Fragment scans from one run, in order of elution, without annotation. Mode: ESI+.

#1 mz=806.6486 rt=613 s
| m/z | rel. int. |
|---|---|
| 264.2679 | 100 |
| 806.6506 | 92 |
| 184.0723 | 62 |
| 282.2766 | 23 |
| 252.2702 | 16 |
| 630.6221 | 14 |
| 265.2741 | 7 |
| 612.6038 | 6 |
| 792.6757 | 6 |
| 226.9462 | 4 |
| 670.5717 | 4 |
| 620.4700 | 4 |
| 185.0737 | 4 |
| 200.9570 | 4 |
| 667.5346 | 4 |
| 602.3085 | 3 |
| 630.5182 | 3 |
| 613.6351 | 3 |
| 614.6304 | 3 |
| 294.9400 | 2 |
| 597.4810 | 2 |
| 487.2199 | 2 |
| 792.5630 | 2 |
| 444.3360 | 2 |
| 762.4826 | 2 |
| 375.2057 | 2 |
| 600.5820 | 2 |
| 621.4819 | 2 |
| 804.4848 | 2 |

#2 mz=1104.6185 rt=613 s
| m/z | rel. int. |
|---|---|
| 832.6641 | 100 |
| 833.6699 | 49 |
| 854.6459 | 32 |
| 855.6556 | 16 |
| 834.6638 | 12 |
| 226.9500 | 10 |
| 834.6058 | 8 |
| 834.5078 | 7 |
| 833.5536 | 7 |
| 802.5345 | 5 |
| 158.9674 | 5 |
| 856.6499 | 5 |
| 854.5101 | 5 |
| 158.9480 | 4 |
| 835.6813 | 4 |
| 833.3405 | 4 |
| 835.6408 | 4 |
| 243.9342 | 4 |
| 835.5247 | 3 |
| 838.7581 | 3 |
| 837.6822 | 3 |
| 362.8981 | 3 |

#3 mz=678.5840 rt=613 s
| m/z | rel. int. |
|---|---|
| 678.5792 | 100 |
| 200.9559 | 34 |
| 184.0735 | 15 |
| 676.5577 | 8 |
| 364.2996 | 8 |
| 495.2674 | 8 |
| 134.9940 | 7 |
| 676.4814 | 7 |
| 200.9225 | 7 |
| 123.1151 | 7 |
| 495.2238 | 7 |
| 270.9708 | 7 |
| 270.9408 | 6 |
| 264.2699 | 6 |
| 268.9852 | 6 |
| 439.0400 | 5 |
| 676.6314 | 5 |
| 376.3286 | 5 |
| 336.9206 | 5 |
| 675.6270 | 5 |

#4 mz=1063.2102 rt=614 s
| m/z | rel. int. |
|---|---|
| 1063.2191 | 100 |
| 355.0708 | 13 |
| 357.0682 | 11 |
| 299.0582 | 11 |
| 223.0625 | 9 |
| 226.9517 | 9 |
| 429.0901 | 8 |
| 356.0660 | 7 |
| 360.0129 | 6 |
| 359.0312 | 6 |
| 431.0940 | 6 |
| 430.0829 | 4 |
| 225.0542 | 4 |
| 300.0739 | 4 |
| 361.0235 | 3 |
| 832.6313 | 3 |
| 224.0699 | 3 |
| 302.0664 | 3 |
| 855.6795 | 3 |
| 565.0757 | 3 |
| 158.9545 | 3 |
| 305.0179 | 3 |
| 358.0566 | 2 |
| 806.5909 | 2 |
| 362.9369 | 2 |
| 994.6687 | 2 |
| 243.9473 | 2 |
| 1048.1464 | 2 |
| 448.0820 | 2 |
| 300.0471 | 2 |
| 666.4457 | 2 |
| 856.6941 | 2 |
| 294.9369 | 2 |
| 833.6675 | 2 |
| 475.0088 | 2 |
| 239.0936 | 2 |

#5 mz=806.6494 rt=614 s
| m/z | rel. int. |
|---|---|
| 806.6496 | 100 |
| 264.2669 | 95 |
| 184.0720 | 60 |
| 282.2785 | 13 |
| 630.6227 | 10 |
| 265.2685 | 9 |
| 146.9806 | 9 |
| 252.2672 | 8 |
| 264.1877 | 4 |
| 226.9505 | 4 |
| 630.5712 | 4 |
| 668.5425 | 4 |
| 804.5662 | 4 |
| 670.5623 | 4 |
| 185.0621 | 3 |
| 602.3332 | 3 |
| 270.9543 | 3 |
| 620.4746 | 3 |
| 167.9788 | 3 |
| 671.5587 | 3 |
| 684.5271 | 3 |
| 804.2953 | 3 |
| 185.9915 | 2 |
| 120.9617 | 2 |
| 369.3546 | 2 |
| 670.6202 | 2 |
| 800.4017 | 2 |
| 136.0007 | 2 |
| 804.6309 | 2 |
| 170.1558 | 2 |
| 184.1081 | 2 |
| 158.9437 | 2 |
| 264.9558 | 2 |
| 429.3040 | 2 |
| 480.2420 | 2 |
| 525.2713 | 2 |

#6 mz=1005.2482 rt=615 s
| m/z | rel. int. |
|---|---|
| 1003.2493 | 100 |
| 1005.2391 | 64 |
| 226.9491 | 21 |
| 270.9786 | 9 |
| 832.6835 | 8 |
| 362.9249 | 7 |
| 806.6697 | 6 |
| 498.9043 | 6 |
| 430.9153 | 6 |
| 806.6261 | 6 |
| 808.4732 | 6 |
| 158.9641 | 5 |
| 357.0152 | 5 |
| 670.4628 | 5 |
| 1003.0969 | 5 |
| 216.9158 | 5 |
| 1001.1780 | 5 |
| 802.5293 | 5 |
| 866.6689 | 5 |
| 867.5256 | 4 |
| 355.0777 | 4 |
| 225.0544 | 4 |
| 680.6843 | 4 |
| 401.8870 | 4 |
| 296.0987 | 4 |
| 662.6717 | 4 |
| 735.4391 | 4 |
| 301.0687 | 4 |
| 367.1489 | 4 |
| 1003.7108 | 4 |
| 140.0806 | 4 |
| 744.3879 | 4 |

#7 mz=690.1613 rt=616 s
| m/z | rel. int. |
|---|---|
| 690.1562 | 100 |
| 361.0260 | 17 |
| 362.0247 | 12 |
| 239.0959 | 12 |
| 360.0241 | 9 |
| 241.0865 | 8 |
| 431.0848 | 8 |
| 240.0927 | 7 |
| 225.0399 | 7 |
| 359.0297 | 6 |
| 167.0548 | 6 |
| 432.0862 | 6 |
| 184.0713 | 5 |
| 357.0663 | 5 |
| 358.0599 | 5 |
| 433.0816 | 5 |
| 356.0615 | 4 |
| 227.0299 | 4 |
| 169.0541 | 4 |
| 301.0615 | 4 |
| 686.4103 | 4 |
| 355.0659 | 4 |
| 687.4102 | 4 |
| 430.0997 | 3 |
| 226.0401 | 3 |
| 299.0618 | 3 |
| 226.9525 | 3 |
| 287.0026 | 3 |
| 363.0193 | 3 |
| 285.0094 | 3 |
| 286.0115 | 3 |
| 430.0662 | 3 |
| 168.0521 | 3 |
| 686.5908 | 3 |
| 429.0908 | 3 |
| 216.9243 | 3 |

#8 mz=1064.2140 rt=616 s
| m/z | rel. int. |
|---|---|
| 1064.2113 | 100 |
| 226.9509 | 13 |
| 832.6616 | 7 |
| 223.0623 | 6 |
| 355.0580 | 6 |
| 362.9282 | 5 |
| 430.0657 | 5 |
| 994.7230 | 4 |
| 858.6553 | 4 |
| 995.7315 | 4 |
| 430.9115 | 4 |
| 301.0555 | 3 |
| 429.0935 | 3 |
| 358.0542 | 3 |
| 226.9162 | 3 |
| 833.6797 | 3 |
| 565.0836 | 3 |
| 861.6719 | 3 |
| 225.0274 | 3 |
| 300.0180 | 3 |
| 218.9120 | 3 |
| 373.1009 | 3 |
| 725.5519 | 3 |
| 434.0758 | 2 |
| 294.9337 | 2 |
| 540.8876 | 2 |
| 725.4989 | 2 |
| 297.0839 | 2 |
| 507.9336 | 2 |
| 357.0445 | 2 |
| 461.8867 | 2 |
| 855.6287 | 2 |
| 862.6440 | 2 |
| 227.9450 | 2 |
| 634.8665 | 2 |
| 807.6563 | 2 |

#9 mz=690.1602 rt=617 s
| m/z | rel. int. |
|---|---|
| 690.1617 | 100 |
| 362.0277 | 14 |
| 361.0294 | 14 |
| 360.0291 | 13 |
| 239.0903 | 11 |
| 225.0397 | 11 |
| 431.0859 | 9 |
| 184.0706 | 8 |
| 241.0908 | 8 |
| 359.0278 | 8 |
| 686.4399 | 8 |
| 356.0584 | 8 |
| 158.9602 | 7 |
| 226.9441 | 6 |
| 216.9239 | 6 |
| 299.0581 | 6 |
| 240.0878 | 6 |
| 432.0827 | 5 |
| 430.0858 | 5 |
| 169.0514 | 5 |
| 363.0195 | 5 |
| 300.0580 | 5 |
| 361.0002 | 5 |
| 227.0364 | 5 |
| 167.0584 | 4 |
| 358.9898 | 4 |
| 433.0666 | 4 |
| 687.4431 | 4 |
| 226.0485 | 4 |
| 168.0483 | 4 |
| 421.9906 | 4 |
| 242.0951 | 4 |
| 302.0581 | 3 |
| 357.0727 | 3 |
| 355.0745 | 3 |
| 359.9869 | 3 |

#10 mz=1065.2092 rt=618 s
| m/z | rel. int. |
|---|---|
| 1065.2162 | 100 |
| 1063.2144 | 80 |
| 226.9514 | 15 |
| 832.6507 | 5 |
| 226.9184 | 5 |
| 420.8835 | 5 |
| 362.9364 | 4 |
| 430.9197 | 4 |
| 1063.0087 | 4 |
| 158.9596 | 4 |
| 355.0564 | 3 |
| 358.0723 | 3 |
| 243.9425 | 3 |
| 1062.9177 | 3 |
| 404.9182 | 3 |
| 833.6554 | 3 |
| 995.7217 | 3 |
| 725.4709 | 3 |
| 359.0336 | 3 |
| 431.0689 | 2 |
| 225.0631 | 2 |
| 300.0646 | 2 |
| 1063.6396 | 2 |
| 200.9520 | 2 |
| 299.0507 | 2 |
| 472.9117 | 2 |
| 430.0896 | 2 |
| 858.6762 | 2 |
| 1062.8702 | 2 |
| 204.1032 | 2 |
| 218.9154 | 2 |
| 792.4963 | 2 |
| 862.6718 | 2 |
| 302.0584 | 2 |
| 866.6780 | 2 |
| 884.3310 | 2 |

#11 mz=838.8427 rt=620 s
| m/z | rel. int. |
|---|---|
| 430.9172 | 100 |
| 226.9492 | 83 |
| 362.9189 | 58 |
| 704.6125 | 43 |
| 836.6604 | 30 |
| 294.9366 | 27 |
| 834.6711 | 19 |
| 498.8995 | 17 |
| 184.0743 | 15 |
| 705.6246 | 15 |
| 835.6804 | 15 |
| 566.8677 | 13 |
| 835.2169 | 12 |
| 834.6097 | 11 |
| 834.2025 | 11 |
| 835.5079 | 9 |
| 836.2025 | 9 |
| 227.9560 | 8 |
| 836.5119 | 8 |
| 158.9646 | 8 |
| 446.1296 | 7 |
| 216.9205 | 7 |
| 264.2709 | 7 |
| 660.6316 | 7 |
| 299.0648 | 7 |
| 836.1590 | 7 |
| 704.3895 | 6 |
| 430.8269 | 6 |
| 586.9567 | 6 |
| 185.0606 | 6 |
| 834.5386 | 6 |
| 697.4945 | 6 |
| 837.2513 | 6 |
| 837.1601 | 6 |
| 836.4482 | 5 |
| 363.9124 | 5 |

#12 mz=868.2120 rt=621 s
| m/z | rel. int. |
|---|---|
| 868.2141 | 100 |
| 226.9516 | 59 |
| 158.9615 | 19 |
| 865.6937 | 18 |
| 146.9821 | 16 |
| 362.9225 | 13 |
| 802.5192 | 11 |
| 619.4620 | 10 |
| 362.8788 | 10 |
| 866.7057 | 10 |
| 321.2362 | 9 |
| 404.8953 | 9 |
| 808.4225 | 9 |
| 299.0607 | 9 |
| 135.0052 | 9 |
| 603.3110 | 9 |
| 319.2210 | 8 |
| 200.9524 | 8 |
| 184.0695 | 8 |
| 615.4983 | 8 |
| 430.9076 | 7 |
| 743.4490 | 7 |
| 864.6461 | 7 |
| 864.6860 | 7 |
| 587.4592 | 7 |
| 666.5886 | 7 |
| 294.9366 | 7 |
| 865.1694 | 7 |
| 865.2485 | 6 |
| 613.4450 | 6 |
| 227.9586 | 6 |
| 322.8761 | 6 |
| 520.9691 | 6 |
| 840.1830 | 6 |

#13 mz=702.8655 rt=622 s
| m/z | rel. int. |
|---|---|
| 226.9512 | 100 |
| 158.9632 | 24 |
| 184.0746 | 21 |
| 362.9315 | 7 |
| 294.9370 | 6 |
| 632.5630 | 5 |
| 227.9550 | 4 |
| 430.9204 | 3 |
| 184.0366 | 2 |
| 200.9355 | 2 |
| 146.9817 | 2 |
| 120.9315 | 2 |
| 642.5773 | 2 |
| 700.6656 | 2 |

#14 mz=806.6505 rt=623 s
| m/z | rel. int. |
|---|---|
| 184.0723 | 100 |
| 264.2667 | 73 |
| 806.6444 | 67 |
| 226.9545 | 34 |
| 237.0818 | 15 |
| 185.0769 | 12 |
| 671.5731 | 10 |
| 264.2101 | 10 |
| 270.9713 | 10 |
| 672.5726 | 10 |
| 146.9826 | 9 |
| 184.0223 | 9 |
| 294.9378 | 9 |
| 158.9659 | 9 |
| 667.5760 | 9 |
| 282.2872 | 7 |
| 602.2988 | 7 |
| 238.0833 | 7 |
| 105.0721 | 7 |
| 175.0373 | 7 |
| 666.5641 | 6 |
| 160.0346 | 6 |
| 355.0764 | 6 |
| 630.5738 | 6 |
| 266.9582 | 6 |
| 373.1669 | 6 |
| 397.9649 | 6 |
| 600.6043 | 6 |
| 292.9710 | 5 |
| 487.2360 | 5 |
| 612.5905 | 5 |
| 148.0099 | 5 |

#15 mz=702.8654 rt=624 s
| m/z | rel. int. |
|---|---|
| 226.9494 | 100 |
| 158.9640 | 27 |
| 184.0717 | 14 |
| 362.9221 | 4 |
| 184.0425 | 4 |
| 633.5587 | 4 |
| 430.9087 | 3 |
| 158.9387 | 3 |
| 185.0728 | 3 |
| 294.9314 | 3 |
| 227.9628 | 2 |
| 279.0626 | 2 |
| 294.9092 | 2 |
| 383.2777 | 2 |
| 699.6747 | 2 |
| 174.9475 | 2 |
| 632.4801 | 2 |
| 517.4857 | 2 |

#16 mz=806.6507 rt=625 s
| m/z | rel. int. |
|---|---|
| 184.0698 | 100 |
| 806.6556 | 29 |
| 264.2683 | 27 |
| 226.9527 | 20 |
| 672.5906 | 12 |
| 158.9617 | 10 |
| 200.9513 | 9 |
| 352.8896 | 9 |
| 237.0664 | 7 |
| 673.5863 | 7 |
| 679.5908 | 7 |
| 185.0811 | 7 |
| 146.9826 | 7 |
| 803.5760 | 7 |
| 803.1818 | 6 |
| 302.2092 | 6 |
| 264.2134 | 6 |
| 552.2537 | 6 |
| 164.0076 | 6 |
| 619.5024 | 6 |
| 674.6004 | 6 |
| 802.5182 | 6 |
| 185.9911 | 5 |
| 530.2117 | 5 |
| 804.5484 | 5 |
| 181.0625 | 5 |
| 487.2236 | 5 |
| 519.2931 | 5 |
| 765.4288 | 5 |
| 542.4997 | 5 |

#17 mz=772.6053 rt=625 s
| m/z | rel. int. |
|---|---|
| 704.6183 | 100 |
| 226.9486 | 98 |
| 705.6146 | 37 |
| 299.0554 | 24 |
| 158.9653 | 15 |
| 706.6344 | 13 |
| 362.9296 | 13 |
| 237.0827 | 11 |
| 184.0691 | 9 |
| 300.0642 | 9 |
| 360.0262 | 8 |
| 181.0666 | 8 |
| 355.0665 | 8 |
| 239.0893 | 8 |
| 294.9395 | 8 |
| 167.0532 | 7 |
| 359.0194 | 7 |
| 706.5688 | 6 |
| 704.4915 | 6 |
| 146.9822 | 6 |
| 227.9461 | 6 |
| 704.4313 | 5 |
| 240.0783 | 5 |
| 503.1106 | 5 |
| 355.0291 | 4 |
| 163.9967 | 4 |
| 226.8544 | 4 |
| 769.5272 | 4 |
| 200.9518 | 4 |
| 430.9308 | 4 |
| 415.0373 | 4 |
| 359.9884 | 3 |
| 706.5145 | 3 |
| 358.9399 | 3 |
| 364.9272 | 3 |
| 571.4704 | 3 |

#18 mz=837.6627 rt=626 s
| m/z | rel. int. |
|---|---|
| 226.9505 | 100 |
| 837.6622 | 86 |
| 704.6156 | 70 |
| 835.6802 | 59 |
| 834.6624 | 56 |
| 833.6591 | 38 |
| 835.6166 | 32 |
| 705.6146 | 30 |
| 430.9203 | 16 |
| 362.9264 | 16 |
| 834.5683 | 16 |
| 158.9629 | 15 |
| 835.5217 | 12 |
| 294.9405 | 8 |
| 834.2303 | 8 |
| 834.4752 | 8 |
| 227.9538 | 7 |
| 362.8596 | 6 |
| 264.2638 | 5 |
| 700.6246 | 5 |
| 795.3918 | 5 |
| 835.2069 | 5 |
| 158.9064 | 5 |
| 375.2188 | 5 |
| 294.8958 | 5 |
| 566.8646 | 5 |
| 774.4950 | 4 |
| 498.9012 | 4 |
| 200.9520 | 4 |
| 111.0884 | 4 |
| 386.1876 | 4 |
| 364.9038 | 4 |
| 356.0388 | 4 |
| 485.3065 | 3 |
| 173.0901 | 3 |
| 184.0627 | 3 |

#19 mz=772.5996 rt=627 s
| m/z | rel. int. |
|---|---|
| 226.9504 | 100 |
| 704.6147 | 73 |
| 705.6174 | 29 |
| 237.0773 | 22 |
| 362.9279 | 11 |
| 430.9175 | 10 |
| 294.9344 | 10 |
| 299.0607 | 10 |
| 158.9605 | 8 |
| 415.0443 | 7 |
| 704.4987 | 7 |
| 181.0715 | 6 |
| 706.6382 | 6 |
| 706.5798 | 6 |
| 239.0906 | 6 |
| 726.5894 | 6 |
| 227.9582 | 6 |
| 167.0558 | 5 |
| 298.0198 | 5 |
| 298.9960 | 5 |
| 359.0166 | 5 |
| 389.3285 | 4 |
| 355.0551 | 4 |
| 238.0699 | 4 |
| 593.4304 | 4 |
| 703.6318 | 3 |
| 360.0100 | 3 |
| 362.2729 | 3 |
| 459.2124 | 3 |
| 430.8511 | 3 |
| 225.0423 | 3 |
| 701.6134 | 3 |
| 237.0346 | 3 |
| 146.9856 | 3 |
| 226.0481 | 3 |
| 216.9235 | 3 |

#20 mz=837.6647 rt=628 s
| m/z | rel. int. |
|---|---|
| 226.9503 | 100 |
| 834.6751 | 89 |
| 837.6628 | 85 |
| 835.6747 | 63 |
| 704.6163 | 59 |
| 362.9237 | 46 |
| 833.6672 | 30 |
| 705.6155 | 22 |
| 835.5113 | 17 |
| 158.9656 | 16 |
| 430.9160 | 13 |
| 834.5320 | 12 |
| 226.9038 | 9 |
| 294.9337 | 8 |
| 227.9523 | 8 |
| 184.0795 | 8 |
| 834.4708 | 8 |
| 833.5269 | 7 |
| 158.9429 | 7 |
| 704.4985 | 7 |
| 552.2330 | 6 |
| 429.0914 | 5 |
| 356.0367 | 5 |
| 264.2647 | 5 |
| 167.9773 | 5 |
| 498.8894 | 5 |
| 200.9240 | 5 |
| 674.5878 | 4 |
| 702.5639 | 4 |
| 137.0249 | 4 |
| 498.8421 | 4 |
| 185.9946 | 4 |
| 704.4306 | 4 |
| 359.0067 | 3 |
| 229.9474 | 3 |
| 660.6334 | 3 |

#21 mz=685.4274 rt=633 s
| m/z | rel. int. |
|---|---|
| 359.0271 | 100 |
| 239.0906 | 55 |
| 364.3264 | 48 |
| 167.0591 | 43 |
| 378.3528 | 43 |
| 225.0410 | 41 |
| 226.9509 | 39 |
| 357.0682 | 30 |
| 429.0868 | 26 |
| 360.0243 | 26 |
| 300.0616 | 26 |
| 654.6167 | 25 |
| 300.2798 | 24 |
| 652.6114 | 23 |
| 650.5709 | 22 |
| 282.2685 | 22 |
| 617.5528 | 22 |
| 626.6051 | 22 |
| 682.6052 | 21 |
| 340.9954 | 20 |
| 356.0715 | 20 |
| 655.6381 | 20 |
| 419.0007 | 19 |
| 355.0565 | 19 |
| 616.5486 | 18 |
| 430.0715 | 18 |
| 107.0709 | 17 |
| 528.8799 | 17 |
| 646.6110 | 17 |
| 682.4406 | 17 |
| 651.6070 | 16 |
| 318.1895 | 15 |
| 216.9126 | 14 |
| 285.0066 | 14 |
| 287.2704 | 14 |
| 681.5998 | 14 |

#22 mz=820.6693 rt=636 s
| m/z | rel. int. |
|---|---|
| 820.6686 | 100 |
| 226.9538 | 11 |
| 680.6033 | 9 |
| 184.0810 | 8 |
| 158.9547 | 7 |
| 616.5772 | 7 |
| 681.6168 | 7 |
| 817.5046 | 6 |
| 684.5726 | 6 |
| 685.5938 | 5 |
| 817.6222 | 5 |
| 682.4510 | 4 |
| 270.9791 | 4 |
| 198.9926 | 3 |
| 681.5438 | 3 |
| 404.8705 | 3 |
| 216.9203 | 3 |
| 216.8936 | 3 |
| 817.3691 | 3 |
| 196.0964 | 3 |
| 264.2643 | 3 |
| 682.5842 | 3 |

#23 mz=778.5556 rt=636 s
| m/z | rel. int. |
|---|---|
| 642.5785 | 100 |
| 184.0710 | 37 |
| 643.5811 | 30 |
| 642.4725 | 11 |
| 146.9815 | 8 |
| 644.5950 | 7 |
| 200.9521 | 6 |
| 644.5716 | 6 |
| 593.4552 | 6 |
| 226.9535 | 5 |
| 643.4284 | 4 |
| 642.4185 | 3 |
| 645.5773 | 3 |
| 776.5020 | 3 |
| 646.5957 | 3 |
| 593.3965 | 2 |
| 594.4485 | 2 |
| 164.9939 | 2 |

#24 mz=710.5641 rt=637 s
| m/z | rel. int. |
|---|---|
| 642.5741 | 100 |
| 643.5839 | 44 |
| 644.5757 | 23 |
| 200.9471 | 5 |
| 226.9510 | 5 |
| 528.4650 | 5 |
| 643.4431 | 5 |
| 216.9139 | 4 |
| 495.2439 | 4 |
| 243.9391 | 2 |
| 529.4826 | 2 |
| 106.9481 | 2 |
| 158.9628 | 2 |
| 176.0577 | 2 |
| 646.5837 | 2 |
| 270.9771 | 2 |
| 644.4537 | 2 |

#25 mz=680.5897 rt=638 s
| m/z | rel. int. |
|---|---|
| 680.5900 | 100 |
| 200.9505 | 7 |
| 616.5520 | 5 |
| 158.9650 | 4 |
| 270.9791 | 4 |
| 359.0215 | 3 |
| 135.0019 | 3 |
| 184.0737 | 3 |
| 678.5981 | 3 |
| 226.9490 | 3 |
| 355.0694 | 2 |
| 678.5184 | 2 |
| 226.9312 | 2 |
| 662.5777 | 2 |
| 176.0580 | 2 |
| 282.2651 | 2 |
| 485.4130 | 2 |
| 206.8898 | 2 |
| 238.9370 | 2 |

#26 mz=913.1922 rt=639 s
| m/z | rel. int. |
|---|---|
| 913.1920 | 100 |
| 355.0685 | 10 |
| 226.9501 | 10 |
| 299.0575 | 7 |
| 357.0646 | 7 |
| 356.0687 | 7 |
| 359.0273 | 5 |
| 373.0929 | 4 |
| 223.0609 | 4 |
| 158.9633 | 3 |
| 372.0983 | 3 |
| 360.0214 | 3 |
| 429.0845 | 3 |
| 300.0584 | 3 |
| 374.0818 | 2 |
| 371.0724 | 2 |
| 371.1010 | 2 |
| 361.0202 | 2 |
| 358.0714 | 2 |
| 843.5305 | 2 |
| 301.0588 | 2 |
| 430.0904 | 2 |
| 431.0837 | 2 |
| 642.5667 | 2 |
| 167.0542 | 1 |
| 285.0078 | 1 |
| 286.0095 | 1 |
| 446.1265 | 1 |
| 375.0760 | 1 |
| 225.0331 | 1 |
| 225.0594 | 1 |
| 846.6818 | 1 |
| 224.0677 | 1 |
| 297.0860 | 1 |
| 432.0779 | 1 |
| 447.1181 | 1 |

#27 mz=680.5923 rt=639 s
| m/z | rel. int. |
|---|---|
| 680.5917 | 100 |
| 270.9740 | 5 |
| 200.9463 | 4 |
| 616.5571 | 3 |
| 135.0031 | 3 |
| 184.0751 | 3 |
| 226.9526 | 3 |
| 276.9473 | 2 |
| 336.9272 | 2 |
| 616.5104 | 2 |
| 495.2668 | 2 |
| 367.3374 | 1 |
| 617.5656 | 1 |
| 280.1735 | 1 |
| 484.3920 | 1 |
| 651.5518 | 1 |
| 236.2411 | 1 |
| 346.2629 | 1 |

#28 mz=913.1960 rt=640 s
| m/z | rel. int. |
|---|---|
| 913.1950 | 100 |
| 355.0676 | 10 |
| 356.0680 | 8 |
| 357.0652 | 7 |
| 299.0585 | 6 |
| 226.9510 | 6 |
| 223.0646 | 4 |
| 359.0277 | 4 |
| 360.0287 | 4 |
| 361.0246 | 4 |
| 431.0830 | 3 |
| 300.0615 | 3 |
| 371.0992 | 3 |
| 373.0887 | 3 |
| 301.0572 | 3 |
| 429.0851 | 3 |
| 358.0699 | 3 |
| 225.0576 | 2 |
| 843.5421 | 2 |
| 285.0108 | 2 |
| 372.0984 | 2 |
| 430.0879 | 2 |
| 158.9627 | 2 |
| 287.0090 | 2 |
| 375.0770 | 2 |
| 642.5849 | 1 |
| 286.0069 | 1 |
| 432.0838 | 1 |
| 846.6774 | 1 |
| 374.0962 | 1 |
| 302.0637 | 1 |
| 297.0780 | 1 |
| 224.0602 | 1 |
| 362.0309 | 1 |
| 374.0691 | 1 |
| 844.5366 | 1 |

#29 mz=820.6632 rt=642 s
| m/z | rel. int. |
|---|---|
| 820.6685 | 100 |
| 226.9499 | 22 |
| 681.5862 | 21 |
| 680.5910 | 18 |
| 158.9613 | 13 |
| 682.6146 | 10 |
| 184.0795 | 8 |
| 186.0685 | 6 |
| 200.9498 | 6 |
| 655.5779 | 6 |
| 686.4354 | 5 |
| 239.1039 | 5 |
| 724.5783 | 5 |
| 228.0220 | 5 |
| 243.9510 | 5 |
| 184.0220 | 5 |
| 682.4432 | 5 |
| 318.1568 | 5 |

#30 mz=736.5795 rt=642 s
| m/z | rel. int. |
|---|---|
| 668.5969 | 100 |
| 669.5974 | 60 |
| 226.9520 | 45 |
| 670.5975 | 14 |
| 668.4868 | 10 |
| 200.9504 | 8 |
| 668.4362 | 7 |
| 270.9718 | 7 |
| 184.0722 | 6 |
| 672.5137 | 6 |
| 158.9444 | 6 |
| 669.4594 | 6 |
| 158.9669 | 5 |
| 146.9845 | 5 |
| 294.9289 | 5 |
| 95.0904 | 5 |
| 602.3126 | 5 |
| 133.0914 | 5 |
| 692.4826 | 4 |
| 130.0552 | 4 |
| 135.0026 | 4 |
| 243.9403 | 4 |

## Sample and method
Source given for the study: animalia
Mass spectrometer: maXis
Preparation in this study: Bile extracts, positive mode LC-MS/MS on a Bruker maXis instrument.
Method: positive mode LC-MS/MS, maXis
Material: bile
Title: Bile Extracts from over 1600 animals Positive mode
